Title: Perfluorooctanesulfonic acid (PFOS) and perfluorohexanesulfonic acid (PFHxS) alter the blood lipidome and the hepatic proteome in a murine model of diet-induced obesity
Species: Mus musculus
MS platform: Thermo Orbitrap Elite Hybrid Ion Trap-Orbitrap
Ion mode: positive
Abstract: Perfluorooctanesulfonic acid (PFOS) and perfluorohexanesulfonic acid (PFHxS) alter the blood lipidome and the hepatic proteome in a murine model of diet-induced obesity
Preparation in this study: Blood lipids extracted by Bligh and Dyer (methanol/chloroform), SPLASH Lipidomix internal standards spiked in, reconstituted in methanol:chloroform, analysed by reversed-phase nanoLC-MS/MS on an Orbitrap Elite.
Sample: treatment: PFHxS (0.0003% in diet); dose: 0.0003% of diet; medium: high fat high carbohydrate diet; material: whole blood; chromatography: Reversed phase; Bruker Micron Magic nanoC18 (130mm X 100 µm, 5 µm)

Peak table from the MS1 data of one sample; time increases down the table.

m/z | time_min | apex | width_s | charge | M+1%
502.330 | 36.39 | 2.3e3 | 40 | - | -
615.369 | 36.39 | 2.2e3 | 52 | - | -
698.466 | 36.39 | 2.0e3 | 72 | - | -
379.086 | 36.39 | 1.8e3 | 22 | - | -
874.571 | 36.39 | 1.6e3 | 59 | - | -
451.259 | 36.39 | 1.5e3 | 49 | - | -
609.307 | 36.39 | 1.5e3 | 63 | - | -
741.385 | 36.39 | 1.5e3 | 46 | - | -
395.352 | 36.39 | 1.3e3 | 123 | - | -
681.439 | 36.39 | 1.3e3 | 42 | - | -
373.199 | 36.39 | 1.2e3 | 26 | - | -
747.448 | 36.45 | 4.5e3 | 55 | - | -
786.519 | 36.45 | 3.3e3 | 55 | 1 | 51
534.318 | 36.45 | 3.3e3 | 44 | 1 | 32
400.057 | 36.45 | 3.3e3 | 42 | - | -
832.238 | 36.45 | 3.0e3 | 88 | 1 | 73
471.308 | 36.45 | 2.4e3 | 43 | - | -
653.333 | 36.45 | 2.2e3 | 62 | - | -
697.359 | 36.45 | 1.9e3 | 67 | - | -
401.055 | 36.45 | 1.9e3 | 22 | - | -
549.038 | 36.45 | 1.7e3 | 45 | - | -
546.487 | 36.45 | 1.6e3 | 101 | - | -
406.350 | 36.45 | 1.4e3 | 188 | - | -
605.135 | 36.45 | 1.4e3 | 43 | - | -
543.098 | 36.45 | 1.3e3 | 45 | - | -
389.305 | 36.45 | 1.1e3 | 17 | - | -
425.110 | 36.45 | 1.0e3 | 38 | - | -
521.342 | 36.45 | 1.0e3 | 25 | - | -
769.492 | 36.51 | 1.6e3 | 69 | - | -
395.294 | 36.51 | 1.5e3 | 78 | - | -
404.221 | 36.58 | 4.6e3 | 16 | - | -
363.214 | 36.58 | 4.6e3 | 38 | - | -
425.149 | 36.58 | 4.5e3 | 12 | - | -
391.285 | 36.58 | 1.1e3 | 21 | - | -
379.246 | 36.58 | 1.0e3 | 86 | - | -
399.272 | 36.65 | 3.4e3 | 50 | - | -
374.102 | 36.65 | 2.4e3 | 64 | - | -
448.218 | 36.68 | 8.8e3 | 9 | - | -
471.096 | 36.68 | 3.6e3 | 344 | - | -
520.338 | 36.68 | 3.4e3 | 89 | - | -
472.060 | 36.68 | 3.1e3 | 131 | - | -
830.545 | 36.68 | 2.6e3 | 64 | - | -
1147.325 | 36.68 | 2.4e3 | 89 | - | -
473.272 | 36.68 | 1.7e3 | 59 | - | -
675.377 | 36.68 | 1.4e3 | 50 | - | -
539.352 | 36.68 | 1.4e3 | 37 | - | -
631.352 | 36.68 | 1.4e3 | 50 | - | -
367.321 | 36.68 | 1.3e3 | 113 | - | -
495.284 | 36.68 | 1.3e3 | 34 | - | -
381.315 | 36.68 | 1.3e3 | 72 | - | -
449.096 | 36.68 | 1.2e3 | 11 | - | -
431.069 | 36.73 | 9.7e3 | 141 | 1 | 28
379.122 | 36.73 | 6.5e3 | 106 | - | -
390.275 | 36.73 | 5.1e3 | 10 | - | -
375.047 | 36.73 | 4.2e3 | 14 | - | -
433.047 | 36.73 | 2.9e3 | 178 | - | -
445.293 | 36.73 | 2.7e3 | 71 | - | -
748.451 | 36.73 | 1.9e3 | 55 | - | -
358.226 | 36.73 | 1.9e3 | 29 | - | -
725.466 | 36.73 | 1.7e3 | 53 | - | -
425.128 | 36.73 | 1.6e3 | 71 | - | -
491.086 | 36.73 | 1.4e3 | 68 | - | -
719.403 | 36.73 | 1.3e3 | 28 | - | -
369.279 | 36.73 | 1.3e3 | 65 | - | -
363.250 | 36.73 | 1.2e3 | 61 | - | -
365.106 | 36.73 | 1.1e3 | 62 | - | -
463.130 | 36.78 | 1.7e4 | 126 | 1 | 28
389.112 | 36.78 | 1.2e4 | 99 | - | -
473.040 | 36.78 | 1.2e4 | 56 | 1 | 30
367.209 | 36.78 | 4.4e3 | 11 | - | -
417.017 | 36.78 | 3.1e3 | 151 | 1 | 29
473.057 | 36.78 | 2.0e3 | 189 | - | -
746.524 | 36.78 | 1.9e3 | 37 | - | -
702.498 | 36.78 | 1.8e3 | 46 | - | -
658.471 | 36.78 | 1.6e3 | 39 | - | -
531.349 | 36.78 | 1.6e3 | 52 | - | -
619.400 | 36.78 | 1.6e3 | 56 | - | -
409.115 | 36.78 | 1.5e3 | 99 | - | -
400.249 | 36.81 | 1.0e4 | 15 | 1 | 30
443.298 | 36.81 | 2.5e3 | 58 | - | -
387.289 | 36.81 | 2.2e3 | 33 | - | -
487.323 | 36.81 | 1.9e3 | 49 | - | -
575.374 | 36.81 | 1.9e3 | 52 | - | -
397.310 | 36.81 | 1.7e3 | 52 | - | -
360.066 | 36.81 | 1.5e3 | 58 | - | -
1149.323 | 36.81 | 1.5e3 | 113 | - | -
1115.284 | 36.81 | 1.5e3 | 75 | - | -
393.101 | 36.81 | 1.4e3 | 71 | - | -
451.126 | 36.81 | 1.1e3 | 12 | - | -
545.344 | 36.81 | 9.8e2 | 9 | - | -
365.284 | 36.84 | 5.0e3 | 91 | - | -
387.272 | 36.84 | 3.6e3 | 12 | - | -
381.298 | 36.84 | 1.7e3 | 167 | - | -
492.034 | 36.84 | 1.5e3 | 154 | - | -
523.114 | 36.84 | 1.3e3 | 117 | - | -
380.200 | 36.86 | 5.6e3 | 9 | - | -
439.088 | 36.86 | 3.3e3 | 136 | - | -
485.360 | 36.86 | 2.1e3 | 163 | - | -
399.039 | 36.86 | 1.7e3 | 77 | - | -
804.550 | 36.86 | 1.7e3 | 181 | - | -
707.452 | 36.86 | 1.5e3 | 43 | - | -
751.479 | 36.86 | 1.4e3 | 33 | - | -
434.082 | 36.86 | 1.3e3 | 64 | - | -
614.445 | 36.86 | 1.3e3 | 24 | - | -
772.547 | 36.86 | 1.1e3 | 19 | - | -
472.098 | 36.86 | 1.1e3 | 43 | - | -
471.060 | 36.93 | 1.0e4 | 177 | - | -
417.282 | 36.93 | 9.5e3 | 11 | - | -
780.550 | 36.93 | 4.5e3 | 172 | 1 | 52
461.308 | 36.93 | 3.8e3 | 16 | - | -
622.405 | 36.93 | 3.6e3 | 281 | - | -
606.552 | 36.93 | 2.8e3 | 192 | - | -
725.554 | 36.93 | 2.2e3 | 146 | - | -
367.300 | 36.93 | 2.2e3 | 93 | - | -
663.427 | 36.93 | 1.8e3 | 42 | - | -
443.083 | 36.93 | 1.8e3 | 40 | - | -
459.024 | 36.93 | 1.6e3 | 96 | - | -
426.358 | 36.93 | 1.5e3 | 142 | - | -
604.536 | 36.93 | 1.5e3 | 179 | - | -
396.068 | 36.93 | 1.4e3 | 25 | - | -
425.110 | 36.93 | 1.3e3 | 152 | - | -
381.261 | 36.98 | 1.2e4 | 22 | 1 | 20
489.106 | 36.98 | 7.2e3 | 206 | - | -
491.068 | 36.98 | 5.0e3 | 74 | 1 | 27
409.163 | 36.98 | 3.7e3 | 14 | - | -
475.054 | 36.98 | 3.6e3 | 30 | - | -
382.283 | 36.98 | 2.9e3 | 111 | - | -
566.069 | 36.98 | 2.7e3 | 89 | 1 | 56
603.156 | 36.98 | 1.6e3 | 157 | - | -
664.417 | 36.98 | 1.4e3 | 64 | - | -
631.191 | 36.98 | 1.2e3 | 56 | - | -
641.067 | 36.98 | 1.1e3 | 25 | - | -
521.343 | 36.98 | 1.1e3 | 29 | - | -
409.273 | 36.98 | 1.0e3 | 16 | - | -
774.562 | 36.98 | 1.0e3 | 23 | - | -
1148.323 | 37.00 | 2.0e3 | 116 | - | -
389.266 | 37.00 | 2.0e3 | 43 | - | -
620.435 | 37.00 | 1.2e3 | 25 | - | -
365.230 | 37.08 | 3.2e3 | 42 | - | -
475.038 | 37.08 | 3.1e3 | 179 | - | -
1146.324 | 37.08 | 1.8e3 | 115 | - | -
399.058 | 37.15 | 1.5e4 | 82 | - | -
399.123 | 37.15 | 1.2e4 | 16 | - | -
469.081 | 37.15 | 3.0e3 | 91 | 1 | 46
401.054 | 37.15 | 2.3e3 | 21 | - | -
585.373 | 37.15 | 1.8e3 | 25 | - | -
395.117 | 37.15 | 1.7e3 | 94 | - | -
365.320 | 37.15 | 1.5e3 | 53 | - | -
407.118 | 37.15 | 1.5e3 | 26 | - | -
453.210 | 37.15 | 1.4e3 | 21 | - | -
455.313 | 37.15 | 1.3e3 | 166 | - | -
398.080 | 37.15 | 1.1e3 | 64 | - | -
605.548 | 37.22 | 5.9e3 | 184 | - | -
538.349 | 37.22 | 5.6e3 | 119 | 1 | 31
623.409 | 37.22 | 1.4e3 | 124 | - | -
380.121 | 37.22 | 1.4e3 | 60 | - | -
483.115 | 37.22 | 1.3e3 | 134 | - | -
726.557 | 37.22 | 1.3e3 | 44 | - | -
655.314 | 37.22 | 1.2e3 | 94 | - | -
469.135 | 37.22 | 1.0e3 | 35 | - | -
419.200 | 37.27 | 1.9e3 | 66 | - | -
375.251 | 37.27 | 1.7e3 | 114 | - | -
423.148 | 37.27 | 1.6e3 | 62 | - | -
449.096 | 37.27 | 1.5e3 | 91 | - | -
517.065 | 37.27 | 1.2e3 | 73 | - | -
527.333 | 37.27 | 1.0e3 | 24 | - | -
443.277 | 37.32 | 2.4e3 | 87 | - | -
419.277 | 37.32 | 2.4e3 | 53 | - | -
371.277 | 37.32 | 1.9e3 | 35 | - | -
389.251 | 37.32 | 1.8e3 | 28 | - | -
372.311 | 37.32 | 1.8e3 | 60 | - | -
385.293 | 37.32 | 1.4e3 | 105 | - | -
710.166 | 37.32 | 1.2e3 | 37 | - | -
421.256 | 37.32 | 1.2e3 | 64 | - | -
353.267 | 37.32 | 1.1e3 | 31 | - | -
363.289 | 37.32 | 1.1e3 | 20 | - | -
407.147 | 37.39 | 1.5e4 | 14 | 1 | 18
529.138 | 37.39 | 4.0e3 | 184 | - | -
506.086 | 37.39 | 2.4e3 | 95 | - | -
722.503 | 37.39 | 1.3e3 | 36 | - | -
494.185 | 37.39 | 1.1e3 | 47 | - | -
577.517 | 37.45 | 5.0e3 | 186 | - | -
463.302 | 37.45 | 2.5e3 | 51 | - | -
419.038 | 37.45 | 1.6e3 | 37 | - | -
392.293 | 37.45 | 1.4e3 | 63 | - | -
363.250 | 37.45 | 1.2e3 | 23 | - | -
487.279 | 37.51 | 4.0e3 | 136 | - | -
595.380 | 37.51 | 2.1e3 | 50 | - | -
467.033 | 37.51 | 1.3e3 | 28 | - | -
683.432 | 37.51 | 1.3e3 | 41 | - | -
353.041 | 37.55 | 6.3e3 | 29 | - | -
639.406 | 37.55 | 1.8e3 | 43 | - | -
399.046 | 37.55 | 1.5e3 | 26 | - | -
364.261 | 37.55 | 1.1e3 | 61 | - | -
603.263 | 37.61 | 1.7e4 | 8 | 1 | 30
405.057 | 37.61 | 2.0e3 | 8 | - | -
370.085 | 37.61 | 1.4e3 | 118 | - | -
488.282 | 37.61 | 1.1e3 | 45 | - | -
413.096 | 37.64 | 7.3e3 | 124 | - | -
590.425 | 37.64 | 1.4e3 | 26 | - | -
784.584 | 37.69 | 6.6e3 | 194 | - | -
570.546 | 37.69 | 6.0e3 | 188 | 1 | 40
703.212 | 37.69 | 3.0e3 | 190 | - | -
507.328 | 37.69 | 2.8e3 | 46 | - | -
630.190 | 37.69 | 2.6e3 | 186 | - | -
409.133 | 37.69 | 2.2e3 | 68 | - | -
551.354 | 37.69 | 2.1e3 | 52 | - | -
756.552 | 37.69 | 1.8e3 | 186 | - | -
427.089 | 37.69 | 1.7e3 | 156 | - | -
543.099 | 37.69 | 1.6e3 | 147 | - | -
455.350 | 37.69 | 1.4e3 | 195 | - | -
634.451 | 37.69 | 1.4e3 | 39 | - | -
772.547 | 37.69 | 1.1e3 | 113 | - | -
396.068 | 37.69 | 1.0e3 | 19 | - | -
759.571 | 37.72 | 1.8e4 | 182 | - | -
760.584 | 37.72 | 1.8e4 | 180 | - | -
703.573 | 37.72 | 1.3e4 | 174 | 1 | 44
786.599 | 37.72 | 8.0e3 | 188 | 1 | 52
369.351 | 37.72 | 4.6e3 | 178 | 1 | 35
788.615 | 37.72 | 3.6e3 | 193 | - | -
747.607 | 37.72 | 3.5e3 | 194 | - | -
369.240 | 37.72 | 2.6e3 | 10 | - | -
810.599 | 37.72 | 2.1e3 | 148 | - | -
731.604 | 37.72 | 2.1e3 | 166 | 1 | 43
530.139 | 37.72 | 1.7e3 | 165 | - | -
721.592 | 37.72 | 1.6e3 | 160 | - | -
735.571 | 37.72 | 1.4e3 | 141 | - | -
775.603 | 37.72 | 1.4e3 | 114 | - | -
397.310 | 37.72 | 1.1e3 | 16 | - | -
805.553 | 37.72 | 1.0e3 | 20 | - | -
782.567 | 37.77 | 1.5e4 | 183 | - | -
550.385 | 37.77 | 2.1e3 | 157 | - | -
738.645 | 37.77 | 1.8e3 | 160 | - | -
427.203 | 37.77 | 1.7e3 | 66 | - | -
397.059 | 37.77 | 1.2e3 | 12 | - | -
354.806 | 37.77 | 1.1e3 | 16 | - | -
768.586 | 37.77 | 1.1e3 | 60 | - | -
575.502 | 37.77 | 1.0e3 | 31 | - | -
761.200 | 37.82 | 8.0e3 | 155 | - | -
628.193 | 37.82 | 7.2e3 | 188 | 1 | 54
553.224 | 37.82 | 4.5e3 | 10 | - | -
702.212 | 37.82 | 4.2e3 | 159 | - | -
401.341 | 37.82 | 2.9e3 | 164 | 1 | 35
609.987 | 37.82 | 1.9e3 | 136 | - | -
515.086 | 37.82 | 1.5e3 | 182 | - | -
798.563 | 37.82 | 1.4e3 | 136 | - | -
631.352 | 37.82 | 1.2e3 | 18 | - | -
420.030 | 37.82 | 9.2e2 | 20 | - | -
550.074 | 37.82 | 9.1e2 | 21 | - | -
497.343 | 37.82 | 8.5e2 | 21 | - | -
405.221 | 37.86 | 1.2e4 | 71 | - | -
761.587 | 37.86 | 8.7e3 | 155 | 1 | 22
746.604 | 37.86 | 7.6e3 | 186 | - | -
808.584 | 37.86 | 4.5e3 | 192 | 1 | 49
763.197 | 37.86 | 3.0e3 | 156 | 1 | 44
603.533 | 37.86 | 2.9e3 | 192 | - | -
383.026 | 37.86 | 2.8e3 | 40 | - | -
393.261 | 37.86 | 2.6e3 | 41 | - | -
398.327 | 37.86 | 1.9e3 | 28 | - | -
779.228 | 37.86 | 1.3e3 | 19 | - | -
443.084 | 37.86 | 1.3e3 | 27 | - | -
675.378 | 37.86 | 1.2e3 | 61 | - | -
811.602 | 37.86 | 1.2e3 | 127 | - | -
531.101 | 37.86 | 1.1e3 | 42 | - | -
546.352 | 37.92 | 1.7e4 | 142 | 1 | 25
783.571 | 37.92 | 7.4e3 | 184 | - | -
635.146 | 37.92 | 7.2e3 | 192 | 1 | 39
734.568 | 37.92 | 3.2e3 | 163 | - | -
1185.306 | 37.92 | 3.1e3 | 81 | 1 | 115
812.615 | 37.92 | 3.0e3 | 157 | 1 | 72
608.390 | 37.92 | 1.9e3 | 264 | - | -
789.618 | 37.92 | 1.8e3 | 192 | - | -
493.013 | 37.92 | 1.7e3 | 91 | - | -
814.557 | 37.92 | 1.3e3 | 89 | - | -
1261.324 | 37.92 | 1.1e3 | 33 | - | -
769.493 | 37.92 | 9.1e2 | 32 | - | -
457.099 | 37.95 | 7.7e3 | 104 | 1 | 24
806.568 | 37.95 | 6.2e3 | 286 | 1 | 56
432.885 | 37.95 | 5.9e3 | 12 | - | -
452.870 | 37.95 | 3.6e3 | 8 | - | -
753.611 | 37.95 | 3.1e3 | 186 | 1 | 56
720.588 | 37.95 | 3.1e3 | 183 | - | -
368.992 | 37.95 | 2.5e3 | 97 | - | -
578.521 | 37.95 | 2.3e3 | 186 | - | -
732.552 | 37.95 | 2.1e3 | 192 | 1 | 50
549.073 | 37.95 | 2.1e3 | 126 | - | -
783.165 | 37.95 | 1.5e3 | 28 | - | -
1220.343 | 37.95 | 1.5e3 | 82 | 1 | 103
367.245 | 37.95 | 1.4e3 | 41 | - | -
832.583 | 37.95 | 1.3e3 | 105 | - | -
610.985 | 37.95 | 1.3e3 | 70 | - | -
471.308 | 37.95 | 1.1e3 | 20 | - | -
628.537 | 37.95 | 9.6e2 | 82 | - | -
430.888 | 37.99 | 8.2e3 | 12 | - | -
708.167 | 37.99 | 4.0e3 | 203 | - | -
406.225 | 37.99 | 3.6e3 | 60 | - | -
428.892 | 37.99 | 3.5e3 | 8 | - | -
532.118 | 37.99 | 1.6e3 | 136 | - | -
705.579 | 37.99 | 1.6e3 | 137 | - | -
621.076 | 37.99 | 1.4e3 | 139 | - | -
748.611 | 37.99 | 1.0e3 | 53 | - | -
783.185 | 38.03 | 1.9e3 | 193 | - | -
395.363 | 38.03 | 1.8e3 | 9 | - | -
507.065 | 38.03 | 1.5e3 | 180 | - | -
581.084 | 38.03 | 1.3e3 | 24 | - | -
725.467 | 38.03 | 8.1e2 | 16 | - | -
353.344 | 38.05 | 5.1e3 | 86 | - | -
790.557 | 38.05 | 3.8e3 | 155 | - | -
834.599 | 38.05 | 1.8e3 | 139 | - | -
1223.342 | 38.05 | 1.2e3 | 35 | - | -
363.289 | 38.05 | 1.1e3 | 14 | - | -
459.024 | 38.05 | 9.6e2 | 9 | - | -
718.537 | 38.05 | 9.1e2 | 30 | - | -
531.117 | 38.10 | 4.8e3 | 149 | - | -
777.231 | 38.10 | 2.9e3 | 156 | - | -
391.165 | 38.10 | 2.8e3 | 8 | - | -
774.599 | 38.10 | 2.7e3 | 150 | - | -
389.305 | 38.10 | 2.1e3 | 33 | - | -
697.058 | 38.10 | 2.0e3 | 83 | - | -
706.536 | 38.10 | 1.4e3 | 97 | - | -
459.096 | 38.10 | 1.2e3 | 15 | - | -
505.086 | 38.14 | 1.0e4 | 154 | 1 | 33
397.078 | 38.14 | 8.1e3 | 100 | - | -
639.087 | 38.14 | 3.7e3 | 88 | - | -
491.035 | 38.14 | 3.4e3 | 188 | - | -
457.044 | 38.14 | 2.2e3 | 92 | - | -
363.250 | 38.14 | 1.3e3 | 16 | - | -
469.136 | 38.14 | 1.3e3 | 32 | - | -
399.075 | 38.14 | 1.2e3 | 24 | - | -
563.088 | 38.17 | 1.3e4 | 97 | - | -
785.587 | 38.17 | 3.4e3 | 186 | - | -
627.533 | 38.17 | 2.0e3 | 133 | - | -
791.561 | 38.17 | 2.0e3 | 179 | - | -
470.087 | 38.17 | 1.4e3 | 82 | - | -
535.005 | 38.17 | 1.3e3 | 59 | - | -
523.114 | 38.17 | 1.1e3 | 12 | - | -
396.068 | 38.17 | 1.1e3 | 14 | - | -
715.085 | 38.17 | 1.0e3 | 31 | - | -
816.573 | 38.17 | 9.4e2 | 25 | - | -
771.339 | 38.23 | 6.1e3 | 12 | - | -
547.075 | 38.23 | 1.8e3 | 132 | - | -
474.076 | 38.23 | 1.7e3 | 180 | - | -
592.373 | 38.23 | 1.6e3 | 58 | - | -
404.944 | 38.23 | 1.2e3 | 69 | - | -
633.367 | 38.23 | 1.2e3 | 29 | - | -
467.159 | 38.23 | 1.2e3 | 19 | - | -
421.992 | 38.23 | 9.1e2 | 20 | - | -
369.086 | 38.28 | 6.2e3 | 148 | - | -
680.926 | 38.28 | 3.1e3 | 63 | 2 | 50
503.148 | 38.28 | 2.9e3 | 27 | 1 | 40
533.042 | 38.28 | 9.6e2 | 23 | - | -
664.417 | 38.28 | 9.6e2 | 21 | - | -
441.104 | 38.32 | 2.1e3 | 176 | - | -
378.119 | 38.32 | 1.8e3 | 12 | - | -
704.209 | 38.32 | 1.7e3 | 183 | - | -
564.125 | 38.32 | 1.3e3 | 51 | - | -
774.563 | 38.32 | 1.3e3 | 110 | - | -
381.315 | 38.34 | 1.4e3 | 51 | - | -
721.942 | 38.34 | 1.4e3 | 55 | - | -
812.540 | 38.34 | 1.2e3 | 134 | - | -
592.874 | 38.34 | 1.1e3 | 24 | - | -
724.420 | 38.34 | 1.1e3 | 26 | - | -
711.282 | 38.38 | 1.2e4 | 10 | 1 | 31
706.327 | 38.38 | 4.3e3 | 10 | - | -
746.464 | 38.38 | 3.3e3 | 46 | 2 | 90
689.300 | 38.38 | 2.9e3 | 7 | - | -
367.085 | 38.38 | 2.3e3 | 21 | - | -
636.900 | 38.38 | 2.1e3 | 58 | - | -
790.490 | 38.38 | 1.6e3 | 31 | 2 | 82
738.466 | 38.38 | 1.2e3 | 24 | - | -
658.412 | 38.40 | 3.8e3 | 54 | 2 | 74
385.274 | 38.40 | 2.4e3 | 15 | - | -
526.292 | 38.40 | 1.8e3 | 68 | - | -
680.394 | 38.40 | 1.6e3 | 26 | - | -
677.394 | 38.40 | 1.6e3 | 43 | 2 | 83
699.929 | 38.40 | 1.5e3 | 60 | - | -
688.938 | 38.40 | 1.4e3 | 34 | 2 | 78
533.114 | 38.40 | 1.4e3 | 76 | - | -
570.360 | 38.40 | 1.1e3 | 23 | - | -
680.425 | 38.44 | 4.5e3 | 58 | - | -
564.089 | 38.44 | 4.4e3 | 95 | 1 | 54
702.438 | 38.44 | 4.3e3 | 57 | 2 | 70
462.213 | 38.44 | 4.1e3 | 27 | 1 | 28
724.451 | 38.44 | 4.0e3 | 46 | 2 | 69
768.477 | 38.44 | 2.6e3 | 38 | 2 | 93
614.385 | 38.44 | 2.4e3 | 51 | 2 | 76
539.276 | 38.44 | 1.8e3 | 15 | - | -
732.964 | 38.44 | 1.6e3 | 47 | - | -
655.381 | 38.44 | 1.6e3 | 45 | - | -
698.059 | 38.44 | 1.2e3 | 84 | - | -
699.407 | 38.44 | 1.1e3 | 40 | - | -
743.955 | 38.44 | 1.1e3 | 27 | - | -
812.504 | 38.44 | 1.1e3 | 7 | - | -
768.552 | 38.44 | 9.9e2 | 24 | - | -
641.085 | 38.44 | 9.8e2 | 21 | - | -
719.465 | 38.44 | 9.4e2 | 16 | - | -
367.992 | 38.46 | 1.1e4 | 97 | - | -
447.099 | 38.46 | 6.8e3 | 143 | 1 | 34
636.399 | 38.46 | 3.7e3 | 48 | - | -
413.058 | 38.46 | 1.7e3 | 52 | - | -
